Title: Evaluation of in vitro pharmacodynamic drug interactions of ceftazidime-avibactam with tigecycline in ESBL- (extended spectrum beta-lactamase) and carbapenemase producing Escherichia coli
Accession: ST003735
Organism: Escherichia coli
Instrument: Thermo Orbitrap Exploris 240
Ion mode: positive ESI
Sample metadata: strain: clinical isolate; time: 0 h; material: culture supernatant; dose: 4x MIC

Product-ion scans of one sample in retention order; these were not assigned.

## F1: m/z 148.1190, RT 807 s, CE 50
vs (over 50%): 85.0840
s (20 to 50%): 84.0807
m (5 to 20%): 131.0898

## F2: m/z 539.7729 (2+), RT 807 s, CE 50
vs (over 50%): 228.4230
s (20 to 50%): 539.7746, 187.1087
m (5 to 20%): 705.3351, 677.3541, 127.0853, 206.9126, 560.5905, 209.1226

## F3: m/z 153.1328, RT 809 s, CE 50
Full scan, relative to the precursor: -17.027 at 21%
vs (over 50%): 89.0975
m (5 to 20%): 136.1066

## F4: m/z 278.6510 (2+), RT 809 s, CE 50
vs (over 50%): 70.0650, 153.0659
s (20 to 50%): 195.0762, 228.4073, 125.0715, 120.0809, 116.0711, 278.6507
m (5 to 20%): 175.1199, 311.1473, 249.1281, 158.0912, 246.1590, 354.1888, 221.1614, 284.8894, 112.0866, 370.0250, 86.0965, 60.0559, 357.3242, 71.0492, 434.2855, 302.9888, 348.8667, 102.0522

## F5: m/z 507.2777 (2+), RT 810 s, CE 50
vs (over 50%): 143.1176, 507.2751, 413.7098, 826.4108, 228.4154
s (20 to 50%): 713.3673, 115.0865, 171.0770, 143.0816, 422.2232, 112.0873
m (5 to 20%): 272.6699, 127.0871, 113.0713, 465.9920, 151.0976, 608.6243, 120.9368, 221.6091, 118.1263, 133.7464

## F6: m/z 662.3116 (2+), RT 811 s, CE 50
vs (over 50%): 228.4025, 228.4345
s (20 to 50%): 143.0823, 171.0772, 187.1086, 505.2529

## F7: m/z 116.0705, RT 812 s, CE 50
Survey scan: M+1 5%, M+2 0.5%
vs (over 50%): 70.0651
s (20 to 50%): 116.0705

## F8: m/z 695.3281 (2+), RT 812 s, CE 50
vs (over 50%): 228.4059, 695.3300
s (20 to 50%): 228.4382
m (5 to 20%): 950.4717, 582.3029, 171.0753, 209.1780, 244.9194, 525.5721, 633.8723, 759.9911, 796.5938, 561.5782, 320.1281, 170.3419

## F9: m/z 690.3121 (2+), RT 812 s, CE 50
vs (over 50%): 228.4030, 228.4356
s (20 to 50%): 187.1086
m (5 to 20%): 171.0761, 454.2283, 143.0807, 756.3167, 606.8749, 910.0618, 307.9406, 182.6520

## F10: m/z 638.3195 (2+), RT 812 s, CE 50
vs (over 50%): 228.4174
s (20 to 50%): 1090.5204, 143.0816
m (5 to 20%): 171.0763, 252.0454, 152.6615, 315.8279, 719.4429

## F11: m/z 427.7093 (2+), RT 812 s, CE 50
vs (over 50%): 228.4177
s (20 to 50%): 155.0455, 611.2527, 483.1939, 127.0872
m (5 to 20%): 370.9053, 439.6823, 270.4336

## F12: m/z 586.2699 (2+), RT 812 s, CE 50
vs (over 50%): 228.4038
s (20 to 50%): 228.4496, 187.1087, 180.8401, 587.9645, 594.6110, 771.0398, 567.2142, 598.6565, 234.8117, 136.2249, 228.5034, 228.3465, 133.1185, 138.9816, 185.9039

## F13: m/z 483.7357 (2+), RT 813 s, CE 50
vs (over 50%): 228.4068, 112.0875, 643.7357, 738.8894, 513.2374, 282.9818, 187.1088, 228.4321

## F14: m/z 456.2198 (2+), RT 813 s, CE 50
vs (over 50%): 228.4173
m (5 to 20%): 228.3908
w (up to 5%): 272.0045, 102.0546, 523.1604, 146.4383

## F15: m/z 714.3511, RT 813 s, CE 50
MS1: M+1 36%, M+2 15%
vs (over 50%): 714.3541
s (20 to 50%): 697.3201, 112.0868, 169.1085, 129.1024, 712.3751, 127.0872

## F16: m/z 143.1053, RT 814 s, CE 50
vs (over 50%): 70.0652, 65.0606
s (20 to 50%): 86.0958, 55.0543, 122.0520, 46.9737

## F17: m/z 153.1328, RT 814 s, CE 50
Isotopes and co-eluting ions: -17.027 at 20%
vs (over 50%): 89.0974
m (5 to 20%): 136.1061, 51.4897, 49.8402

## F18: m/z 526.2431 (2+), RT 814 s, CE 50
vs (over 50%): 228.4092
s (20 to 50%): 766.3528
m (5 to 20%): 286.1400, 228.4401, 189.0873, 110.0716, 694.3590, 499.2204, 279.3693, 171.2634, 182.6157

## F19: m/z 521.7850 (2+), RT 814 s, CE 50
vs (over 50%): 228.4174
s (20 to 50%): 129.1025
m (5 to 20%): 616.3426, 505.5196

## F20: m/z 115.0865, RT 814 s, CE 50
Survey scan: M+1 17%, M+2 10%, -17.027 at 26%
vs (over 50%): 70.0651
m (5 to 20%): 115.0869
w (up to 5%): 97.0761

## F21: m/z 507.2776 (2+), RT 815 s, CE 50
vs (over 50%): 228.4201
s (20 to 50%): 413.7148, 143.1185, 826.4290, 115.0161, 228.3947, 176.7915, 110.0708, 306.3775, 285.6264, 184.4521, 154.9864, 215.6544, 303.4386

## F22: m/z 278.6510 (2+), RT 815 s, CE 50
vs (over 50%): 228.4090, 70.0652
s (20 to 50%): 84.0808, 120.0808, 153.0667
m (5 to 20%): 228.4399, 125.0704, 60.0557, 164.9783, 91.5516, 179.3835

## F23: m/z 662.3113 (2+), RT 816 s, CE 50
vs (over 50%): 228.4176
s (20 to 50%): 912.4379, 143.0810, 187.1078, 935.2568, 403.9626, 935.5336

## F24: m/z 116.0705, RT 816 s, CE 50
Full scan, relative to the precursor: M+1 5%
vs (over 50%): 70.0650
s (20 to 50%): 116.0705

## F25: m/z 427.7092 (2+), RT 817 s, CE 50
vs (over 50%): 228.4330, 228.4007
s (20 to 50%): 483.1956, 611.2510, 155.0452, 115.0865, 411.2080
m (5 to 20%): 129.1020, 112.0872, 311.1464, 583.2590, 127.0870, 152.0819, 99.2652, 340.1798, 248.6477, 612.2590, 301.1870, 539.5717, 283.1477, 150.8582, 508.8778, 98.9103, 129.3147, 381.0672, 225.9808, 181.3170, 173.7688

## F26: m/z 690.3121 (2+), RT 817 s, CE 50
vs (over 50%): 187.1079, 228.4047, 228.4345, 756.3248, 143.0819
s (20 to 50%): 171.0770, 926.4066, 927.3822, 600.2722, 329.0508, 1004.3472, 158.7987, 243.1555, 357.1776, 153.8254, 251.0198, 224.7915

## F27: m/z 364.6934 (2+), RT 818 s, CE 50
vs (over 50%): 228.4177, 86.0603
s (20 to 50%): 96.0808, 364.6923, 175.1212, 395.2471, 317.0985
m (5 to 20%): 299.1624, 153.3776

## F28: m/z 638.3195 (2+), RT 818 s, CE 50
vs (over 50%): 228.4177
m (5 to 20%): 143.0815, 501.1850, 1083.5411, 251.1824, 171.0755, 475.6678, 316.6304

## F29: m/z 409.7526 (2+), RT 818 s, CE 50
vs (over 50%): 228.4073, 129.1025
s (20 to 50%): 140.0708, 228.4390
m (5 to 20%): 203.1028, 86.0964, 230.1501, 102.0551, 137.3352, 477.3325, 144.7011, 301.8062, 100.0433

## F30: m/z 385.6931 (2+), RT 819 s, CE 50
vs (over 50%): 228.4137, 110.0715
s (20 to 50%): 127.0865, 84.0808, 95.0891, 618.4502, 104.3491, 255.6255, 461.7857, 99.0229

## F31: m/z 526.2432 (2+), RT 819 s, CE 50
vs (over 50%): 110.0714, 228.4212
s (20 to 50%): 766.3467, 189.0872, 223.1562, 286.1400, 178.1343, 389.2325, 239.2522, 132.2349, 305.3376, 109.6667, 179.0321

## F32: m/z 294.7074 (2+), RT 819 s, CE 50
vs (over 50%): 72.0806, 84.0806, 129.1020, 228.4050, 86.0964
s (20 to 50%): 228.4356
m (5 to 20%): 156.7057, 64.9845, 83.6284, 103.7778, 137.6813

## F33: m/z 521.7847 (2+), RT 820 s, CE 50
vs (over 50%): 228.4173
s (20 to 50%): 129.1023
m (5 to 20%): 432.0100, 201.7134

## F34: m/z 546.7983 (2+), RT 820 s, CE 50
vs (over 50%): 228.4365, 228.3795, 127.0866, 546.8004
s (20 to 50%): 129.1026, 155.0817, 176.2560, 373.5359, 178.6742, 507.8091, 171.6409, 389.3027, 164.3910

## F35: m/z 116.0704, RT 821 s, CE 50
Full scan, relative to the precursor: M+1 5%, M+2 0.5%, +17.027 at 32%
vs (over 50%): 70.0650
m (5 to 20%): 116.0705

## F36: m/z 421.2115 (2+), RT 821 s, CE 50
vs (over 50%): 228.4058
s (20 to 50%): 228.4380
m (5 to 20%): 701.6306, 662.2222, 94.0848, 499.2761

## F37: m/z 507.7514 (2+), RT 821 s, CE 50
vs (over 50%): 228.4035, 228.4527, 228.3866
s (20 to 50%): 557.2796, 824.4189, 764.7382, 120.0649, 165.6761, 142.9227, 376.1041, 228.3447, 271.6582

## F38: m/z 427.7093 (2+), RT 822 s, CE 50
vs (over 50%): 228.4017, 228.4339
s (20 to 50%): 483.1943
m (5 to 20%): 611.2591, 112.0872, 103.6888, 147.5897, 244.1656

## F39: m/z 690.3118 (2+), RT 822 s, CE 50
vs (over 50%): 228.4176
s (20 to 50%): 353.3164

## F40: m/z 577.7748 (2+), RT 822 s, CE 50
vs (over 50%): 228.4100
m (5 to 20%): 228.4402, 262.1429, 173.1273, 317.4092, 762.0110, 392.3821, 252.2316
